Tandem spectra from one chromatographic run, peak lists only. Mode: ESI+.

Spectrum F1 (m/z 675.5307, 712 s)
{"ions": [[302.1008, 13], [377.3178, 18], [402.4291, 17], [561.4493, 14], [562.4453, 21], [565.3607, 12], [641.4801, 60], [657.5236, 21], [658.5063, 16], [672.5326, 12], [673.5491, 84], [673.6405, 16], [673.7276, 13], [675.5267, 100]]}

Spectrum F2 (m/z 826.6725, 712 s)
{"ions": [[183.0656, 6], [199.9723, 5], [217.0929, 6], [224.1710, 6], [265.0597, 6], [267.0832, 9], [285.1021, 9], [307.2610, 80], [308.2643, 14], [309.2776, 100], [310.2863, 24], [335.2869, 7], [715.5034, 8], [823.6328, 8]]}

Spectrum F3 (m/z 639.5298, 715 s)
{"ions": [[321.2527, 33], [339.2974, 19], [349.2826, 53], [357.2726, 52], [367.2943, 31], [368.2815, 32], [369.3073, 18], [375.2875, 30], [385.3048, 100], [386.2965, 28], [403.3169, 30], [411.3236, 30], [621.5136, 22], [639.5291, 53]]}

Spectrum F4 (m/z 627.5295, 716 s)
{"ions": [[237.2230, 50], [324.2672, 34], [333.2868, 93], [334.2914, 49], [349.2787, 40], [351.2999, 88], [352.2888, 100], [353.2847, 36], [368.2787, 36], [369.3128, 62], [371.3252, 46], [385.3017, 61], [624.5392, 52], [625.5339, 52]]}

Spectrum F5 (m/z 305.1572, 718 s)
{"ions": [[217.1105, 12], [220.1660, 7], [234.8981, 10], [256.8859, 11], [270.1476, 9], [275.1308, 10], [287.1135, 7], [303.2501, 7], [303.3100, 5], [305.1535, 100]]}

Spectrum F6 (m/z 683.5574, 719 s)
{"ions": [[235.2083, 30], [295.1578, 35], [367.2950, 55], [385.3072, 100], [386.3037, 51], [403.3213, 37], [410.2841, 42], [411.3666, 37], [452.3534, 34], [496.2701, 60], [551.3347, 33], [607.3959, 35], [663.4391, 39], [681.5800, 61]]}

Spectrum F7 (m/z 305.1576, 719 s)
{"ions": [[217.0936, 9], [248.8996, 7], [251.0851, 6], [261.2105, 7], [262.1692, 8], [303.2467, 11], [305.1582, 100]]}

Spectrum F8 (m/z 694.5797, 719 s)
{"ions": [[191.0612, 19], [365.3263, 29], [375.2988, 61], [376.2842, 32], [377.3247, 19], [393.3154, 35], [411.3242, 39], [412.3172, 22], [629.5086, 51], [630.8654, 24], [657.4811, 100], [658.4788, 35], [691.5446, 18], [692.5676, 21]]}

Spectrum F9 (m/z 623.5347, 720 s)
{"ions": [[323.2682, 66], [324.2509, 28], [324.2707, 24], [333.2903, 57], [341.2806, 31], [351.3022, 100], [352.2921, 26], [369.3098, 99], [371.3304, 35], [377.3199, 37], [395.3256, 32], [620.5085, 79], [620.5963, 24], [621.6129, 38]]}

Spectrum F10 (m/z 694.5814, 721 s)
{"ions": [[375.2992, 16], [393.3120, 13], [396.3237, 13], [411.3202, 29], [607.4164, 14], [629.5189, 13], [657.4746, 100], [658.4833, 31], [659.4786, 14], [673.5324, 12], [676.5646, 14], [678.4648, 15], [691.5526, 22], [692.4261, 17]]}

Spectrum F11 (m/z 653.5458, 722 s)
{"ions": [[322.2380, 46], [335.2646, 31], [349.2829, 33], [351.2985, 60], [357.2697, 48], [368.2849, 37], [369.3126, 56], [371.2887, 76], [375.2888, 27], [385.3063, 48], [387.3193, 28], [389.2963, 37], [651.5715, 28], [653.5488, 100]]}

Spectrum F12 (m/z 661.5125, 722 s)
{"ions": [[245.0932, 6], [279.0850, 6], [373.2864, 6], [383.3277, 6], [401.3018, 8], [403.3200, 9], [483.2584, 8], [547.4407, 23], [548.4364, 19], [643.5043, 15], [644.4977, 12], [658.4802, 19], [658.5606, 22], [661.5121, 100]]}

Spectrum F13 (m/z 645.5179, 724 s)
{"ions": [[201.0335, 72], [349.2865, 23], [385.3095, 28], [386.2925, 35], [389.2886, 23], [403.3102, 41], [404.3314, 24], [531.4277, 30], [628.4995, 34], [642.4891, 59], [642.6012, 40], [643.4785, 34], [643.5739, 42], [645.5198, 100]]}

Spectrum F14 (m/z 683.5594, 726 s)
{"ions": [[252.2386, 23], [299.2047, 18], [349.2850, 44], [367.2879, 26], [368.2718, 38], [369.3178, 28], [383.2797, 20], [385.3049, 100], [386.3124, 38], [403.3112, 54], [563.5041, 27], [647.5516, 27], [665.5483, 20], [681.5770, 56]]}

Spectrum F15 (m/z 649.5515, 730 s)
{"ions": [[321.2636, 36], [331.2715, 42], [335.2732, 61], [336.2464, 47], [345.0072, 33], [350.2772, 58], [352.3040, 50], [357.2777, 82], [367.2970, 72], [369.3035, 100], [371.2821, 39], [385.3072, 42], [389.2986, 62], [647.5480, 41]]}

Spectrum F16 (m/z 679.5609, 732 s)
{"ions": [[284.2465, 19], [285.2394, 21], [347.2676, 17], [349.3039, 18], [383.2837, 38], [385.3107, 23], [399.3342, 17], [401.3041, 40], [402.2991, 22], [403.3161, 18], [417.3291, 19], [535.4700, 100], [536.4778, 59], [641.4830, 31]]}

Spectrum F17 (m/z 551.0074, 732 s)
{"ions": [[289.9050, 63], [294.0571, 54], [339.1609, 54], [377.4569, 53], [378.2160, 63], [384.8221, 72], [395.4807, 63], [419.8081, 80], [420.7799, 52], [433.9593, 52], [450.9968, 57], [471.9844, 100], [497.1325, 60], [532.4797, 61]]}

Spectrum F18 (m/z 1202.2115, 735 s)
{"ions": [[281.2131, 35], [428.3568, 11], [520.0082, 15], [553.0812, 17], [582.4055, 15], [648.8533, 17], [823.2229, 16], [874.8663, 12], [900.2360, 12], [935.5218, 11], [943.9886, 100], [944.9890, 22], [1027.5583, 14], [1033.3656, 15]]}

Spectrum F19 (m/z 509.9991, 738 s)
{"ions": [[300.3410, 43], [344.3744, 41], [346.7899, 48], [368.9700, 96], [385.7458, 40], [386.4731, 100], [396.3809, 44], [409.4132, 40], [411.9055, 43], [433.5055, 41], [434.7277, 48], [447.5390, 43], [451.4816, 60], [501.2701, 60]]}

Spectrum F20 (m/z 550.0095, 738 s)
{"ions": [[237.2204, 77], [240.9111, 86], [250.9380, 100], [281.1335, 86], [326.1632, 78], [387.7108, 82], [402.7199, 83], [403.8682, 76], [410.3493, 77], [440.7701, 80], [465.5360, 71], [469.2694, 86], [475.6954, 82], [497.7247, 84]]}

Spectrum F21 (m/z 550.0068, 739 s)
{"ions": [[257.0689, 80], [283.3221, 87], [308.8033, 60], [329.9877, 67], [336.8891, 61], [340.9767, 100], [394.8148, 63], [406.3817, 64], [431.3131, 70], [458.1801, 64], [463.2991, 79], [469.8831, 76], [494.8895, 71], [516.7852, 67]]}

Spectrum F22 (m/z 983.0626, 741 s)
{"ions": [[232.9330, 6], [259.2045, 6], [284.9126, 6], [290.9161, 6], [661.5496, 6], [742.1781, 8], [804.1298, 6], [804.7992, 7], [817.2030, 6], [860.3550, 11], [896.4716, 7], [922.0056, 100], [923.0074, 25], [923.9949, 10]]}

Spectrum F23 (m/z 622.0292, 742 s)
{"ions": [[214.9227, 17], [338.3835, 17], [393.9773, 13], [404.2259, 14], [412.0017, 15], [427.7604, 15], [461.2415, 14], [462.8274, 18], [476.9796, 14], [477.9757, 21], [540.0087, 24], [558.0203, 45], [559.0375, 13], [622.0375, 100]]}

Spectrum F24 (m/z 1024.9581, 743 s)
{"ions": [[253.9045, 13], [414.8839, 12], [671.9412, 13], [836.5871, 12], [922.0034, 29], [983.9442, 28], [984.9676, 13], [985.9468, 13], [1001.9396, 100], [1002.9293, 29], [1003.9190, 20], [1004.9235, 20], [1011.9340, 17], [1013.9708, 16]]}

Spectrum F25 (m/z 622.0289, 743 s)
{"ions": [[228.9158, 9], [357.3177, 9], [358.2900, 10], [425.3163, 10], [432.8940, 9], [433.3497, 10], [445.7608, 8], [457.6841, 8], [459.2570, 10], [475.4067, 8], [494.7082, 10], [540.0119, 17], [558.0172, 9], [622.0296, 100]]}

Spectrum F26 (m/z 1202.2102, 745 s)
{"ions": [[194.9979, 8], [248.8981, 7], [253.9074, 12], [276.8994, 7], [281.2078, 100], [282.2100, 18], [562.2324, 7], [749.1394, 9], [782.9656, 10], [943.9899, 98], [944.9894, 23], [946.0211, 8], [1021.9347, 9], [1080.6061, 8]]}

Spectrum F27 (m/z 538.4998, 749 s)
{"ions": [[252.8270, 76], [281.2177, 73], [356.2004, 67], [356.8468, 76], [358.1343, 100], [386.9800, 76], [399.9506, 83], [438.8695, 72], [445.8523, 68], [448.8826, 97], [474.9417, 89], [502.7927, 70], [505.8665, 94], [536.8181, 81]]}

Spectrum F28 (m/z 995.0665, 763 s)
{"ions": [[353.6881, 10], [480.9194, 6], [558.6445, 6], [644.6750, 7], [674.8132, 8], [750.0130, 12], [786.6937, 6], [830.7427, 9], [835.1327, 7], [922.0153, 100], [922.1234, 6], [923.0057, 22], [924.0276, 12], [925.0175, 9]]}

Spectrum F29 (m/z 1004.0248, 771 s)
{"ions": [[321.2647, 8], [645.8468, 7], [710.8912, 8], [769.3151, 12], [810.8320, 8], [818.8052, 8], [826.8881, 8], [881.9789, 8], [922.0164, 9], [943.9962, 100], [944.9713, 8], [945.1024, 8], [945.3834, 11], [945.9909, 13]]}

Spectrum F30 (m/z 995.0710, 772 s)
{"ions": [[290.1044, 10], [449.8476, 12], [512.3890, 12], [585.0001, 7], [658.7744, 9], [700.8718, 10], [743.1639, 8], [753.8035, 12], [789.9794, 7], [897.7814, 8], [907.6313, 7], [922.0042, 100], [922.9985, 14], [924.9908, 8]]}

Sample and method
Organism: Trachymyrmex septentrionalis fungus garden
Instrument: maXis
Run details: material: fungus garden; extract: dichloromethane/methanol; method: C18 reversed phase, ESI, maXis Q-TOF
Study: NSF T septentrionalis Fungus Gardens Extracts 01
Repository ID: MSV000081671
